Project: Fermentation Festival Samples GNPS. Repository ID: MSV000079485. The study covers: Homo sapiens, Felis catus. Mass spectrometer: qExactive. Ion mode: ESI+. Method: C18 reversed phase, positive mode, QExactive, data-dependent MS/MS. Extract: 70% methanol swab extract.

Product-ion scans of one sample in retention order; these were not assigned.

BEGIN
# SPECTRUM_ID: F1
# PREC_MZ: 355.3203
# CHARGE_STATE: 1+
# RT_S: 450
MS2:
107.086   38
109.101   78
111.081   24
111.117   40
113.023   23
113.096   4
115.076   5
119.086   4
121.101   89
123.117   35
125.096   21
125.132   9
129.091   4
133.101   5
135.117   89
137.133   12
139.112   27
147.117   5
149.133   59
151.148   9
153.127   23
163.148   37
165.091   4
165.163   9
167.143   14
177.164   22
181.159   10
191.179   14
195.175   5
205.195   11
247.242   60
265.253   48
285.009   10
308.900   16
309.315   100
337.309   14
END

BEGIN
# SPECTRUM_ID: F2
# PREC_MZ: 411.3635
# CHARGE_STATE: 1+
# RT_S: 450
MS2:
105.070   22
107.086   30
109.065   44
109.101   65
111.117   19
119.086   19
121.101   24
123.117   41
133.101   28
135.117   31
137.132   19
145.101   29
147.117   38
149.132   35
157.101   31
159.117   68
161.132   36
171.117   20
173.132   32
177.127   17
185.132   24
187.147   25
199.148   37
201.163   24
211.149   20
213.164   32
215.179   16
225.164   22
227.179   18
239.179   28
253.195   70
271.206   25
295.241   35
309.257   28
393.352   100
411.364   98
END

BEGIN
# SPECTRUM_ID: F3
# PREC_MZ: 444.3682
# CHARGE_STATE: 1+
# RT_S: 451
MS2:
109.101   16
111.117   8
113.060   4
115.076   8
123.117   8
125.060   100
125.133   1
131.070   1
137.132   5
143.070   63
151.148   2
249.257   2
267.268   8
END

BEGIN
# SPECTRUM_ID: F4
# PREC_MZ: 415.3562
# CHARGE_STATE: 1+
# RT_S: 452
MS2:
107.086   4
109.101   5
111.117   3
121.065   2
121.101   2
123.117   3
133.101   3
135.117   4
137.132   2
145.101   3
147.117   3
149.096   2
149.132   3
157.101   4
159.117   6
161.096   3
161.133   2
163.112   3
163.148   2
171.116   2
173.132   2
175.111   10
177.127   2
185.132   2
189.127   2
199.148   2
211.148   2
213.164   2
215.143   2
229.159   3
239.179   2
253.195   4
271.205   3
379.335   13
397.346   26
415.356   100
END

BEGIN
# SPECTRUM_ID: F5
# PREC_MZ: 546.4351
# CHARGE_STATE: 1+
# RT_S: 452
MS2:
107.086   2
109.101   9
120.081   2
123.117   2
125.096   38
143.106   2
153.091   2
171.102   13
189.112   54
227.127   80
235.956   2
245.138   54
251.894   2
267.267   2
285.279   7
341.305   100
425.808   2
511.398   24
523.260   3
END

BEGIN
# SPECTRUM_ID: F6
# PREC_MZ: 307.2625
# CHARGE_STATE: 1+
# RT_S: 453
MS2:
105.070   8
107.086   24
109.101   100
119.086   15
121.101   31
123.081   7
123.117   63
125.096   3
131.086   15
133.101   16
135.117   34
137.097   9
137.132   27
145.101   15
147.117   18
149.096   8
149.132   24
151.111   5
151.148   10
159.117   16
161.132   16
163.111   11
163.148   18
165.128   6
173.132   28
177.127   8
177.164   11
179.143   6
187.148   13
191.143   7
201.163   6
219.210   10
233.226   5
243.210   30
261.221   24
307.262   17
END

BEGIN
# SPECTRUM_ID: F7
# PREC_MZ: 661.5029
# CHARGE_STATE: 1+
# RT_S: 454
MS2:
335.219   4
337.234   18
339.253   1
347.255   12
349.272   1
363.252   2
549.379   2
661.502   100
END

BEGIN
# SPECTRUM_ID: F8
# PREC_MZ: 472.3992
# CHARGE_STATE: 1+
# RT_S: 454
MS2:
105.034   5
107.086   9
109.065   7
109.102   6
111.081   100
113.060   20
116.141   5
121.101   9
123.117   22
135.081   61
153.091   72
153.126   6
163.075   10
164.175   5
181.122   10
217.158   11
275.201   38
356.892   5
END

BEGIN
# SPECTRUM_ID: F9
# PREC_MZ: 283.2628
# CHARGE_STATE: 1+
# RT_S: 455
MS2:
101.060   8
107.086   46
109.101   42
111.081   23
111.117   30
113.096   2
115.075   9
115.112   1
121.101   82
123.117   34
125.096   21
125.133   11
127.112   2
129.091   5
129.127   1
135.117   99
137.132   22
139.112   16
141.127   4
143.107   5
149.132   73
151.148   5
153.127   10
163.148   41
167.143   6
177.164   14
181.158   6
191.179   3
195.174   3
195.211   1
213.889   2
219.210   100
231.899   5
236.878   5
237.221   51
283.265   1
END

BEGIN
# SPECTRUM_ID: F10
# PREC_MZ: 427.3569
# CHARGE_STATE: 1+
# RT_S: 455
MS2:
105.070   19
107.086   21
109.101   47
111.117   15
115.075   11
119.086   13
121.101   21
123.117   33
125.060   20
133.101   23
135.117   21
145.101   36
147.117   47
149.132   23
159.117   46
161.132   32
163.148   16
173.132   20
175.148   12
187.148   17
191.106   17
193.122   16
199.148   18
201.164   20
205.122   11
213.164   15
219.137   14
227.179   12
241.195   34
245.153   21
269.190   11
269.226   11
381.351   100
391.336   16
409.346   45
427.357   81
END

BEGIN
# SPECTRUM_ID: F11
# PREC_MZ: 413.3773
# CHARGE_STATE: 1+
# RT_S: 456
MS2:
105.070   16
107.086   13
109.101   19
111.117   9
119.086   11
121.101   12
123.117   13
131.085   10
133.101   19
135.117   16
137.132   9
145.101   24
147.117   27
149.132   14
159.117   81
161.132   44
163.148   8
171.116   6
173.132   34
175.148   14
177.127   18
185.132   10
187.148   18
191.143   6
199.148   24
201.163   14
213.163   28
215.179   10
227.179   10
231.174   6
241.195   15
247.242   7
255.210   26
353.320   6
395.367   100
413.377   20
END

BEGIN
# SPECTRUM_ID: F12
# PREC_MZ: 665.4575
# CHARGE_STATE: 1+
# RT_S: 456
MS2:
107.086   1
109.101   1
123.117   1
125.096   4
143.106   1
183.100   4
189.111   2
193.083   1
211.094   12
227.127   7
239.236   1
249.109   2
274.236   1
353.230   1
387.235   1
409.218   23
455.372   6
477.355   22
483.367   2
505.349   19
510.924   1
665.459   100
END

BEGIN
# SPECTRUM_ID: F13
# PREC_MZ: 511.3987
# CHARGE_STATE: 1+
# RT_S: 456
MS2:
107.086   19
109.101   19
111.081   2
111.117   4
121.101   2
123.117   11
125.096   100
135.081   3
153.091   7
171.102   9
173.008   2
189.112   44
227.128   12
248.881   2
267.270   3
289.682   2
328.916   2
406.922   2
470.364   9
511.395   10
END

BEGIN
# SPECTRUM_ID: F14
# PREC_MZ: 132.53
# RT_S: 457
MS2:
100.014   3
100.957   2
101.011   4
105.070   26
113.964   2
115.964   11
117.960   100
118.968   24
END

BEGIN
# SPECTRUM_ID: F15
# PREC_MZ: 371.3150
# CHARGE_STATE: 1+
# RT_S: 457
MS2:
101.060   55
111.044   83
129.055   100
147.065   41
285.008   1
END

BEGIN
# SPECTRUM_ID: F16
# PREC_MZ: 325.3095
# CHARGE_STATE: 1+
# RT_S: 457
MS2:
101.060   11
107.086   62
109.101   70
111.081   54
111.117   31
115.075   58
121.101   74
123.117   39
125.096   71
125.132   14
129.091   30
135.117   87
137.132   16
139.112   74
143.107   16
149.132   100
151.148   6
153.127   70
157.122   11
163.148   85
167.143   53
171.138   6
177.164   49
181.158   40
191.180   32
195.174   25
205.195   24
209.190   11
219.211   19
223.205   6
233.226   17
237.219   10
251.237   12
289.289   19
307.189   10
307.298   6
END

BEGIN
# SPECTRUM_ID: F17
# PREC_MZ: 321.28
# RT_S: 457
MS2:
105.070   7
107.086   22
109.066   4
109.101   100
111.117   3
119.086   14
121.101   22
123.117   70
127.076   4
131.086   14
133.101   8
135.116   27
137.096   7
137.132   23
145.101   15
147.117   18
149.133   20
151.112   12
151.148   7
159.117   6
161.133   14
163.112   7
163.148   13
173.132   16
175.147   5
177.128   4
177.163   3
179.144   5
187.148   7
201.164   6
219.082   3
243.211   19
261.220   17
274.856   4
279.232   5
321.278   13
END

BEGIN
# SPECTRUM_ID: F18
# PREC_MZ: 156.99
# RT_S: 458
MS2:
111.117   1
115.964   100
129.070   1
133.975   21
139.076   1
139.112   6
142.078   2
END

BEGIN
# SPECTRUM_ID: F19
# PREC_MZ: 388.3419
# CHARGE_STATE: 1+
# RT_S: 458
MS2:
101.060   32
111.044   62
129.055   100
147.065   39
END

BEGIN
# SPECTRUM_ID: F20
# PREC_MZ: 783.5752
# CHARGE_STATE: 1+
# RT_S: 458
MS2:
171.005   1
189.016   2
281.172   4
301.140   11
393.297   100
413.266   45
783.586   1
END

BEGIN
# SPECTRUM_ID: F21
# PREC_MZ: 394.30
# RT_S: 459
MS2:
109.101   1
131.863   1
149.023   24
150.027   33
151.028   30
152.031   12
157.101   1
158.105   1
168.038   1
169.040   1
170.043   1
192.090   1
261.311   1
281.173   5
282.175   7
394.301   100
END

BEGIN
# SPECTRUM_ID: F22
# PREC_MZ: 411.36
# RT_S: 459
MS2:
107.086   9
109.102   33
111.117   3
119.085   5
121.101   6
123.117   7
131.085   3
133.101   7
135.117   9
137.132   5
143.085   2
145.101   7
147.117   7
149.132   7
151.148   2
157.101   5
159.117   10
161.096   3
161.132   4
163.148   8
173.133   5
175.111   5
175.148   2
177.163   3
189.164   2
191.179   5
197.132   3
199.148   2
201.164   2
203.179   5
211.148   5
213.164   4
253.194   3
275.273   6
393.352   20
411.365   100
END

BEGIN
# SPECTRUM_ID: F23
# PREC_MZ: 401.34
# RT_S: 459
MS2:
105.070   27
107.086   54
109.101   56
111.117   27
119.086   28
121.101   27
123.081   23
123.117   35
133.101   39
135.117   30
137.059   19
145.101   31
147.116   41
149.133   20
157.101   26
159.116   34
163.148   19
171.117   20
173.133   27
175.111   45
175.148   19
185.132   28
203.142   19
213.164   19
217.158   18
219.210   19
229.159   22
239.180   20
257.190   25
273.258   23
325.289   24
329.283   20
355.336   25
365.320   42
383.329   100
401.341   54
END

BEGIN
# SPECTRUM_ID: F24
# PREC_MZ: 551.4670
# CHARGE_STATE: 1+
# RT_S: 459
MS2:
105.070   21
107.086   39
109.101   73
119.085   34
121.101   53
123.081   11
123.117   23
125.096   30
133.101   30
135.117   30
137.096   52
139.112   23
145.101   13
147.117   26
149.132   29
151.112   32
155.106   7
159.116   11
161.132   26
163.112   7
163.148   10
165.127   16
171.116   11
173.117   16
175.148   13
177.127   29
179.143   13
181.122   14
185.133   10
193.158   7
231.210   16
241.195   15
249.221   35
259.205   16
277.216   100
295.226   40
END

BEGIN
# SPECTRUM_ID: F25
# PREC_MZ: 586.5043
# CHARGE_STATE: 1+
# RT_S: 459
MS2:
105.070   11
107.086   13
109.101   39
119.086   11
121.101   20
123.081   4
123.117   13
125.096   22
133.101   13
135.117   17
137.096   14
139.112   15
147.116   12
149.132   11
151.112   23
154.086   8
155.107   8
161.133   25
163.112   9
163.148   8
165.128   8
171.102   4
171.116   6
173.117   13
175.148   9
177.127   7
179.143   13
181.122   9
189.112   21
231.210   4
241.195   8
249.220   16
259.205   16
277.185   4
277.216   100
295.226   35
END

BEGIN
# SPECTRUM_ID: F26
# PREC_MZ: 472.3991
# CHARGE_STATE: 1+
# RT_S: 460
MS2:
107.086   2
109.101   3
111.081   100
112.126   1
113.060   19
123.117   2
124.163   1
135.081   15
153.091   76
171.101   1
185.080   1
267.267   1
447.344   2
END

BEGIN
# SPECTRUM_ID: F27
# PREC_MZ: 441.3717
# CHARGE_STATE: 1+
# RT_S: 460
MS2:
105.070   14
107.086   46
109.101   100
111.117   27
119.086   18
121.101   56
123.117   49
133.101   24
135.117   53
137.132   32
147.117   31
149.132   42
159.117   15
161.132   36
163.148   23
167.107   19
173.132   14
175.148   28
177.164   22
181.122   12
187.147   20
189.164   24
191.180   35
201.163   20
203.180   35
205.195   40
217.195   25
231.211   43
243.211   13
245.227   24
257.226   16
269.226   13
271.242   21
405.351   45
423.362   70
441.372   43
END

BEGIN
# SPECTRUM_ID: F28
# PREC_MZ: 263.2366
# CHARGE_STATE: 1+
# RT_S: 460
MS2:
105.070   13
107.086   17
109.101   51
111.081   5
111.117   3
113.096   4
119.086   20
121.101   28
123.081   2
123.117   29
127.112   4
133.101   30
135.117   19
137.096   4
137.132   11
141.127   3
147.117   26
149.132   18
151.112   4
151.148   9
161.132   27
163.148   17
165.164   17
167.143   2
175.148   18
177.164   4
179.179   11
181.158   3
189.164   9
191.179   2
203.179   4
205.195   2
217.195   4
219.211   4
245.226   85
263.237   100
END

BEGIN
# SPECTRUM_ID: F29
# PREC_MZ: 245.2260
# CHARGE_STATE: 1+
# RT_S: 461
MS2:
105.070   12
107.086   11
109.101   12
111.117   1
119.086   21
121.101   20
123.117   6
131.086   1
133.101   31
135.117   13
137.132   5
147.117   25
149.132   15
151.148   3
161.132   30
163.148   16
175.148   23
177.164   4
189.163   12
203.179   5
217.195   2
245.226   100
END

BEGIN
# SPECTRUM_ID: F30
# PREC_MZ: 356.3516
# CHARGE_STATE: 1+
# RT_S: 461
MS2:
100.076   48
107.086   34
109.102   56
111.081   46
111.117   100
114.091   50
121.101   57
123.117   29
125.096   34
125.133   29
128.107   34
135.117   72
137.133   6
139.112   26
139.148   4
142.123   14
149.133   44
153.128   21
156.139   3
163.148   21
167.143   10
170.154   4
177.164   17
184.170   4
191.180   17
219.211   4
223.206   4
226.217   3
253.892   3
282.315   14
296.331   14
303.304   29
320.331   7
321.315   16
338.341   51
356.352   45
END

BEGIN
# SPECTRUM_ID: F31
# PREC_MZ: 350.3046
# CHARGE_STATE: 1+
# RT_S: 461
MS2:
105.070   11
107.086   18
109.101   34
111.081   8
111.117   10
119.086   19
121.101   22
123.081   4
123.117   19
125.096   6
133.101   28
135.117   16
137.096   8
137.133   7
139.112   5
147.117   22
149.132   15
151.112   6
151.148   6
153.127   4
161.132   21
163.148   14
165.127   4
165.164   5
167.143   3
175.148   14
177.163   4
179.179   6
181.158   4
189.164   11
203.179   4
219.211   3
245.226   30
263.236   13
304.264   8
350.305   100
END

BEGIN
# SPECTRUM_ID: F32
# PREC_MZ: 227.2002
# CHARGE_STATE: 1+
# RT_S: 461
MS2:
101.060   5
107.086   46
109.101   10
111.081   16
111.117   6
115.075   5
121.101   33
123.117   10
125.096   12
129.091   3
135.117   12
137.133   3
139.112   4
139.148   5
143.107   3
157.122   1
163.148   100
181.159   44
227.201   5
END

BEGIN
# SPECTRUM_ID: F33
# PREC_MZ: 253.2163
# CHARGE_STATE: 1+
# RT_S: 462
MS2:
101.060   2
105.070   8
107.086   20
109.065   1
109.101   38
111.081   10
111.117   6
115.076   3
119.086   17
121.101   12
123.081   5
123.117   25
125.096   9
129.091   3
133.101   31
135.116   6
137.096   7
137.132   3
139.112   3
143.106   3
147.117   19
149.132   6
151.111   8
157.123   2
161.132   10
163.148   6
165.127   1
165.164   12
179.179   2
189.164   100
207.174   40
253.216   3
END

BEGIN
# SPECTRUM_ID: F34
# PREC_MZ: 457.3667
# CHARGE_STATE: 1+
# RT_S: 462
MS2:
105.070   11
107.086   35
109.101   69
119.085   21
121.101   52
123.117   55
133.101   23
135.117   28
137.132   39
147.117   24
149.132   25
159.117   28
161.132   24
163.148   11
175.148   10
177.164   12
179.107   10
187.148   22
189.164   33
191.179   31
203.179   23
205.196   13
215.179   10
217.195   13
219.138   34
231.210   22
235.169   22
243.211   17
245.226   11
255.210   11
301.216   31
397.346   69
411.362   20
421.346   11
439.357   66
457.367   100
END

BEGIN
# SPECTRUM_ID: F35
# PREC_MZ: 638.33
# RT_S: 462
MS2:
121.101   1
147.117   2
159.080   5
175.015   1
193.041   3
197.132   2
205.041   1
213.163   5
215.143   12
223.052   44
231.078   2
241.062   6
241.194   2
243.174   4
271.205   21
279.114   36
281.129   1
297.124   5
321.027   1
335.176   16
377.091   2
397.059   10
433.153   7
453.122   52
509.185   100
565.247   8
621.310   28
END

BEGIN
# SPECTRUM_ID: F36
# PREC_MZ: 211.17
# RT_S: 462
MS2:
101.060   7
105.034   2
105.070   29
107.086   9
109.065   7
109.101   6
113.060   9
115.076   1
119.086   25
121.101   19
123.080   3
123.117   27
133.101   7
137.132   7
147.117   100
149.060   4
151.111   1
157.101   3
165.127   78
169.080   1
175.112   5
183.175   1
193.122   3
211.169   7
END

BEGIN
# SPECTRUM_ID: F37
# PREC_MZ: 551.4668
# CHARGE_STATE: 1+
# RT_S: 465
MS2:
105.070   20
107.086   36
109.102   58
111.081   31
113.096   11
119.086   21
121.101   28
123.117   23
125.096   37
133.101   32
135.080   7
135.117   27
137.096   8
139.112   6
145.101   8
147.117   24
149.096   7
149.133   25
151.112   27
155.106   6
159.117   7
161.132   22
163.112   7
163.148   6
165.127   36
167.143   5
173.118   9
173.132   5
177.127   23
189.112   20
241.194   6
249.221   9
259.205   23
277.216   100
295.226   36
533.382   20
END

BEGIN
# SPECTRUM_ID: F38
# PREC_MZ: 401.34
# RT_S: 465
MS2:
105.070   63
106.074   23
107.086   18
109.065   8
109.101   22
111.117   13
119.086   9
121.101   31
123.117   13
133.101   14
135.117   87
137.133   10
147.117   10
149.132   25
151.148   7
159.116   4
161.097   13
161.132   8
163.148   35
175.148   9
177.163   22
189.127   4
189.163   7
191.180   9
205.195   3
215.143   3
225.164   6
229.158   6
243.174   17
257.189   3
273.257   25
275.273   100
291.268   9
365.320   3
383.329   9
401.341   64
END

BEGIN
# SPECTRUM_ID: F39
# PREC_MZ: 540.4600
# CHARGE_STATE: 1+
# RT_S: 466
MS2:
108.081   4
110.097   11
111.081   5
112.076   2
120.081   8
121.065   10
126.091   25
138.091   100
139.075   18
144.102   2
156.102   77
174.112   30
378.374   2
384.384   2
408.387   1
426.394   1
474.430   2
486.433   3
504.442   7
522.451   59
540.462   38
END

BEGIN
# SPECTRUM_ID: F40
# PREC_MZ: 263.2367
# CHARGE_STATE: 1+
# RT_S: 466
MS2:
105.070   14
107.086   13
109.101   44
111.080   3
111.117   3
113.096   3
119.086   20
121.101   27
123.081   1
123.117   26
127.112   6
133.101   33
135.117   20
137.096   2
137.132   11
139.112   2
141.128   2
147.117   28
149.132   23
151.112   3
151.148   8
155.143   1
161.132   25
163.148   18
165.164   14
175.147   17
177.163   3
178.129   1
179.179   7
189.163   10
203.179   3
205.195   3
217.195   2
219.210   6
245.226   82
263.237   100
END
